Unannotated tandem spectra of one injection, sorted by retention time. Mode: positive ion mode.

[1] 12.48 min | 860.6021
- 50-100%: 860.6010
- 5-20%: 840.9161, 841.2574, 841.5855
- 0-5%: 173.1508, 226.9546, 425.1751, 841.9276, 842.2607, 842.5857, 858.0865, 858.3551, 858.6226

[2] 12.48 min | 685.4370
- 50-100%: 685.4368
- 5-20%: 123.0390, 137.0554, 193.0823, 226.9532, 683.3141, 683.3699, 683.4503
- 0-5%: 158.9640, 237.1101, 243.9406, 255.1192, 311.1427, 683.6282

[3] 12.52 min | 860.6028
- 50-100%: 860.6050
- 5-20%: 840.9217, 841.2551, 841.5910
- 0-5%: 123.0414, 173.1532, 181.0854, 198.1257, 214.1575, 226.9535, 267.1224, 365.2015, 841.9235, 841.9868

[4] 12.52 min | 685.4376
- 50-100%: 685.4384
- 5-20%: 147.0028, 162.9957, 175.0373, 179.0678, 195.1019, 209.0770, 216.9228, 226.9509, 243.9395, 255.1215, 297.1315, 683.4426, 683.6194

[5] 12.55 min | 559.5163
- 50-100%: 559.5184
- 5-20%: 123.0464, 132.9873, 181.0814, 255.1184, 557.4240
- 0-5%: 80.9478, 158.9638, 163.0732, 186.9936, 197.0764, 217.0450, 217.0872, 323.1440

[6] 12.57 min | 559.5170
- 50-100%: 559.5164
- 5-20%: 123.0402, 158.9633, 181.0826, 193.0827, 211.0913, 237.1109, 557.4890
- 0-5%: 179.0660, 195.0987, 197.0795, 226.9503, 557.2898, 557.4207

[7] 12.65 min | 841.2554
- 50-100%: 841.2545
- 0-5%: 123.0433, 173.1541, 185.1375, 214.1590, 226.9522, 237.1083, 430.9139, 459.2153, 487.3292, 835.6018, 839.1348, 839.3621, 839.5623

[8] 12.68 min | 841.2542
- 50-100%: 841.2551
- 0-5%: 115.1111, 123.0393, 173.1541, 181.0834, 185.1313, 195.0962, 226.9503, 261.0799, 812.1296, 825.5871, 838.5565, 838.7507

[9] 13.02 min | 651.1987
- 50-100%: 651.1989
- 5-20%: 107.9662, 123.0411, 158.9606, 217.1068, 226.9485, 267.1187, 319.1843, 325.1601, 649.3430, 649.3875, 649.4568, 649.5577
- 0-5%: 221.1130

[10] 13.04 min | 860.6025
- 50-100%: 860.6019
- 5-20%: 841.2551
- 0-5%: 137.0571, 181.0898, 216.9234, 226.9507, 243.1767, 345.1540, 369.1875, 469.0222, 840.9290, 841.5996, 841.9249, 844.8205

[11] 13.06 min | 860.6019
- 50-100%: 860.6028
- 5-20%: 841.2521
- 0-5%: 173.1545, 181.0844, 209.0809, 231.1925, 243.1774, 243.9407, 437.2982, 840.9192, 841.5831, 841.9202, 842.2418

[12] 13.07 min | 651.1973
- 50-100%: 651.1993
- 5-20%: 158.9640, 648.4224, 649.4094, 649.4456
- 0-5%: 132.9833, 137.0556, 218.9203, 237.1053, 265.1407, 367.1766, 648.4777, 649.5048

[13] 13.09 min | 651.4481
- 50-100%: 651.4485
- 5-20%: 181.0843, 191.0290, 226.9507, 648.4560, 649.4528

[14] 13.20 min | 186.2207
- 50-100%: 116.9711
- 20-50%: 118.9667, 126.9662
- 5-20%: 98.9605, 99.9683, 100.9570, 114.9558, 117.9776, 120.9644, 128.9615, 130.9502, 132.9670, 148.9608, 186.2200

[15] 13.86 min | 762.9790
- 50-100%: 140.0681
- 20-50%: 602.0238, 677.9603, 695.9728, 721.9586, 739.9643
- 5-20%: 141.0709, 540.0040, 622.0129, 678.9655, 705.9771, 719.9560, 722.9662, 739.8968

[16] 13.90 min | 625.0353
- 50-100%: 622.0287
- 5-20%: 540.0058, 623.0316
- 0-5%: 393.9709, 455.9876, 475.9943, 477.9891, 558.0167

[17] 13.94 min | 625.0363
- 50-100%: 622.0287
- 5-20%: 540.0060, 623.0320
- 0-5%: 393.9710, 455.9872, 475.9935, 477.9896, 558.0168

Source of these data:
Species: Homo sapiens
Acquired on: maXis
Study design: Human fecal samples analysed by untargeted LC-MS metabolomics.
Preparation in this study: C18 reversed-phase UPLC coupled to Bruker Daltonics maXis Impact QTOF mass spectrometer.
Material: feces
Method: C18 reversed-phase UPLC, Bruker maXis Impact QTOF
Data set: ONR - Human- QTOF
